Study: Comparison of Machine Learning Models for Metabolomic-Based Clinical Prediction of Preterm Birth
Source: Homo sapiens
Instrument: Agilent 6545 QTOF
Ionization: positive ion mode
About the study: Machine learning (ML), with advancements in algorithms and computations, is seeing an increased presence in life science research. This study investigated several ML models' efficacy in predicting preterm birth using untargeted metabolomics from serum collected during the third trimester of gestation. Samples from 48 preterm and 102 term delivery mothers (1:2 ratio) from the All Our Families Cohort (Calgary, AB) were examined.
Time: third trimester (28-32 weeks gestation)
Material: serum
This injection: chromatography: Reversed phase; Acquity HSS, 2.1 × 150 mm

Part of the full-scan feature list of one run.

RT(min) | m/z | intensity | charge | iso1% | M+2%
4.37 | 834.471 | 6.7e2 | - | - | -
4.37 | 583.310 | 7.1e2 | - | - | -
4.37 | 430.747 | 6.5e2 | - | - | -
4.37 | 817.462 | 5.5e2 | - | - | -
4.37 | 823.455 | 5.4e2 | - | - | -
4.38 | 303.141 | 2.6e3 | 1 | 12 | -
4.38 | 114.092 | 1.0e3 | - | - | -
4.38 | 120.055 | 6.6e2 | - | - | -
4.38 | 528.289 | 5.7e2 | - | - | -
4.38 | 825.469 | 5.4e2 | - | - | -
4.38 | 248.126 | 1.3e3 | - | - | -
4.38 | 863.499 | 5.5e2 | - | - | -
4.38 | 545.269 | 5.3e2 | 2 | 55 | -
4.39 | 166.122 | 3.8e3 | 1 | 13 | -
4.39 | 721.388 | 7.8e2 | - | - | -
4.39 | 451.214 | 5.4e2 | - | - | -
4.39 | 293.083 | 2.0e3 | - | - | -
4.39 | 620.340 | 9.6e2 | - | - | -
4.39 | 427.754 | 7.2e2 | 2 | 74 | -
4.39 | 456.261 | 6.8e2 | - | - | -
4.39 | 666.381 | 6.4e2 | - | - | -
4.40 | 497.272 | 2.0e3 | - | - | -
4.40 | 235.070 | 1.3e3 | - | - | -
4.40 | 227.089 | 1.1e3 | - | - | -
4.40 | 816.460 | 1.1e3 | - | - | -
4.40 | 161.058 | 9.8e2 | - | - | -
4.40 | 155.107 | 5.5e2 | - | - | -
4.40 | 584.264 | 5.3e2 | - | - | -
4.41 | 377.176 | 8.7e2 | - | - | -
4.41 | 237.068 | 5.9e2 | - | - | -
4.42 | 477.306 | 3.8e3 | 1 | 21 | -
4.42 | 521.256 | 5.9e2 | - | - | -
4.42 | 486.782 | 5.7e2 | - | - | -
4.42 | 506.277 | 1.2e3 | - | - | -
4.42 | 109.101 | 8.0e2 | - | - | -
4.43 | 739.329 | 1.7e3 | 2 | 91 | -
4.43 | 183.101 | 1.6e3 | - | - | -
4.43 | 252.066 | 1.4e3 | - | - | -
4.43 | 303.166 | 9.4e2 | - | - | -
4.43 | 230.084 | 8.1e2 | - | - | -
4.43 | 300.180 | 6.0e2 | - | - | -
4.43 | 172.133 | 6.0e2 | - | - | -
4.43 | 111.117 | 4.0e3 | - | - | -
4.43 | 225.073 | 2.6e3 | - | - | -
4.43 | 609.789 | 2.4e3 | 2 | 56 | -
4.43 | 169.120 | 1.1e3 | - | - | -
4.43 | 663.381 | 1.0e3 | - | - | -
4.43 | 486.281 | 9.5e2 | - | - | -
4.43 | 69.070 | 8.9e2 | - | - | -
4.43 | 231.090 | 8.1e2 | - | - | -
4.43 | 505.871 | 7.6e2 | - | - | -
4.43 | 419.511 | 5.7e2 | 3 | 70 | -
4.44 | 990.568 | 1.7e3 | 1 | 26 | -
4.45 | 749.382 | 2.3e3 | 1 | 36 | -
4.45 | 171.100 | 1.4e3 | - | - | -
4.45 | 746.419 | 1.3e3 | 1 | 56 | -
4.45 | 892.512 | 1.3e3 | - | - | -
4.45 | 263.118 | 5.4e2 | - | - | -
4.46 | 258.131 | 1.4e3 | - | - | -
4.46 | 516.758 | 1.3e3 | 2 | 54 | -
4.46 | 511.287 | 1.1e3 | - | - | -
4.46 | 347.159 | 1.0e3 | - | - | -
4.46 | 343.216 | 5.4e2 | - | - | -
4.46 | 275.136 | 3.5e3 | 1 | 14 | 11
4.46 | 242.150 | 6.7e2 | - | - | -
4.47 | 989.565 | 3.4e3 | - | - | -
4.47 | 193.083 | 2.3e3 | - | - | -
4.47 | 257.099 | 1.9e3 | - | - | -
4.47 | 497.774 | 7.8e2 | - | - | -
4.47 | 893.515 | 6.7e2 | - | - | -
4.47 | 207.099 | 1.7e3 | - | - | -
4.47 | 808.830 | 8.7e2 | 2 | 68 | -
4.47 | 506.778 | 6.0e2 | - | - | -
4.47 | 927.528 | 5.8e2 | - | - | -
4.48 | 475.792 | 8.0e2 | - | - | -
4.48 | 285.130 | 7.8e2 | - | - | -
4.48 | 212.118 | 7.6e2 | - | - | -
4.48 | 476.301 | 7.2e2 | - | - | -
4.48 | 874.502 | 3.3e3 | - | - | -
4.48 | 255.119 | 1.4e3 | - | - | -
4.48 | 251.088 | 9.8e2 | - | - | -
4.48 | 155.107 | 7.4e2 | - | - | -
4.48 | 126.091 | 7.0e2 | - | - | -
4.48 | 505.271 | 5.8e2 | - | - | -
4.48 | 149.552 | 5.7e2 | - | - | -
4.49 | 483.287 | 8.9e2 | - | - | -
4.49 | 254.174 | 7.1e2 | - | - | -
4.49 | 407.224 | 1.7e3 | - | - | -
4.49 | 849.489 | 7.8e2 | - | - | -
4.49 | 494.275 | 7.7e2 | 2 | 48 | -
4.49 | 101.060 | 7.3e2 | - | - | -
4.49 | 731.408 | 6.8e2 | - | - | -
4.50 | 341.216 | 1.1e3 | - | - | -
4.50 | 286.200 | 6.2e2 | - | - | -
4.50 | 175.074 | 2.3e3 | - | - | -
4.50 | 475.290 | 1.4e3 | - | - | -
4.50 | 344.193 | 1.0e3 | - | - | -
4.50 | 185.128 | 6.2e2 | - | - | -
4.51 | 179.068 | 2.0e3 | - | - | -
4.51 | 848.487 | 1.6e3 | - | - | -
4.51 | 258.242 | 9.1e2 | - | - | -
4.51 | 120.081 | 6.8e2 | - | - | -
4.52 | 153.091 | 6.8e2 | - | - | -
4.52 | 476.267 | 6.0e2 | - | - | -
4.52 | 552.806 | 1.7e3 | 2 | 67 | -
4.52 | 186.112 | 6.0e2 | - | - | -
4.53 | 608.340 | 2.2e3 | 1 | 37 | -
4.53 | 561.811 | 1.3e3 | 2 | 63 | -
4.53 | 172.097 | 5.3e2 | - | - | -
4.53 | 559.813 | 5.3e2 | - | - | -
4.53 | 541.815 | 9.5e2 | 2 | 63 | -
4.54 | 229.105 | 3.4e3 | - | - | -
4.54 | 191.029 | 9.4e2 | - | - | -
4.54 | 560.805 | 7.4e2 | 2 | 62 | -
4.54 | 549.807 | 6.2e2 | 2 | 59 | -
4.54 | 694.379 | 6.1e2 | - | - | -
4.54 | 566.330 | 3.9e3 | - | - | -
4.54 | 985.570 | 2.1e3 | 1 | 57 | 28
4.54 | 875.504 | 1.6e3 | - | - | -
4.54 | 129.091 | 1.1e3 | - | - | -
4.54 | 857.487 | 8.3e2 | 1 | 69 | -
4.54 | 553.810 | 5.8e2 | - | - | -
4.54 | 283.164 | 5.5e2 | - | - | -
4.55 | 192.099 | 2.4e3 | 1 | 15 | -
4.55 | 959.555 | 1.2e3 | 1 | 46 | -
4.55 | 166.086 | 1.1e3 | - | - | -
4.55 | 617.345 | 1.3e3 | - | - | -
4.55 | 565.282 | 6.8e2 | - | - | -
4.56 | 269.099 | 1.4e3 | - | - | -
4.56 | 170.118 | 7.6e2 | - | - | -
4.57 | 210.110 | 3.3e3 | - | - | -
4.57 | 530.824 | 1.2e3 | 2 | 75 | -
4.57 | 386.204 | 3.5e3 | 1 | 18 | -
4.57 | 248.125 | 2.3e3 | 1 | 17 | -
4.57 | 294.691 | 1.5e3 | 2 | 40 | -
4.57 | 253.141 | 1.1e3 | - | - | -
4.58 | 588.374 | 3.6e3 | 1 | 27 | -
4.58 | 567.328 | 1.4e3 | - | - | -
4.58 | 313.664 | 1.2e3 | 2 | 44 | -
4.58 | 224.128 | 1.0e3 | - | - | -
4.58 | 608.842 | 9.6e2 | - | - | -
4.58 | 111.081 | 7.6e2 | - | - | -
4.58 | 249.110 | 6.4e2 | - | - | -
4.58 | 213.073 | 5.9e2 | - | - | -
4.58 | 777.448 | 5.8e2 | - | - | -
4.58 | 619.330 | 5.2e2 | - | - | -
4.58 | 617.846 | 8.6e2 | - | - | -
4.58 | 125.096 | 7.5e2 | - | - | -
4.58 | 695.333 | 5.7e2 | 1 | 45 | -
4.59 | 616.341 | 6.7e2 | - | - | -
4.59 | 358.209 | 1.6e3 | 1 | 22 | -
4.59 | 586.358 | 1.2e3 | - | - | -
4.59 | 206.079 | 8.8e2 | - | - | -
4.59 | 597.850 | 5.6e2 | - | - | -
4.60 | 217.143 | 1.1e3 | - | - | -
4.60 | 196.096 | 9.8e2 | - | - | -
4.60 | 212.071 | 7.5e2 | - | - | -
4.60 | 123.081 | 1.7e3 | - | - | -
4.60 | 237.160 | 8.6e2 | - | - | -
4.60 | 605.341 | 6.1e2 | 2 | 62 | -
4.60 | 119.084 | 6.0e2 | - | - | -
4.61 | 347.166 | 1.9e3 | - | - | -
4.61 | 842.476 | 5.7e2 | - | - | -
4.62 | 199.131 | 2.0e3 | - | - | -
4.62 | 402.235 | 1.9e3 | 1 | 25 | -
4.62 | 481.276 | 9.4e2 | - | - | -
4.62 | 714.529 | 6.3e2 | - | - | -
4.62 | 209.078 | 1.7e3 | - | - | -
4.62 | 193.079 | 9.3e2 | - | - | -
4.62 | 586.859 | 8.4e2 | - | - | -
4.62 | 389.203 | 5.3e2 | - | - | -
4.63 | 128.107 | 3.8e3 | 1 | 8 | -
4.63 | 104.044 | 2.1e3 | - | - | -
4.63 | 58.065 | 1.7e3 | - | - | -
4.63 | 138.063 | 1.1e3 | - | - | -
4.63 | 83.531 | 5.7e2 | - | - | -
4.63 | 150.089 | 3.6e3 | - | - | -
4.63 | 239.070 | 2.6e3 | - | - | -
4.63 | 174.092 | 1.9e3 | 2 | 23 | -
4.63 | 245.086 | 8.0e2 | - | - | -
4.63 | 118.051 | 7.6e2 | - | - | -
4.63 | 143.060 | 7.5e2 | - | - | -
4.64 | 265.104 | 1.4e3 | - | - | -
4.64 | 211.142 | 1.4e3 | - | - | -
4.64 | 673.380 | 8.6e2 | - | - | -
4.64 | 642.392 | 7.3e2 | - | - | -
4.64 | 337.211 | 5.9e2 | - | - | -
4.64 | 220.094 | 5.9e2 | - | - | -
4.64 | 451.250 | 1.0e3 | - | - | -
4.64 | 221.078 | 6.4e2 | - | - | -
4.65 | 139.076 | 1.2e3 | - | - | -
4.65 | 97.065 | 9.6e2 | - | - | -
4.65 | 241.140 | 7.1e2 | - | - | -
4.65 | 135.081 | 6.8e2 | - | - | -
4.65 | 653.381 | 5.8e2 | - | - | -
4.65 | 774.449 | 5.6e2 | - | - | -
4.65 | 805.449 | 5.5e2 | - | - | -
4.65 | 143.070 | 5.5e2 | - | - | -
4.65 | 192.102 | 1.4e3 | - | - | -
4.65 | 234.122 | 1.2e3 | - | - | -
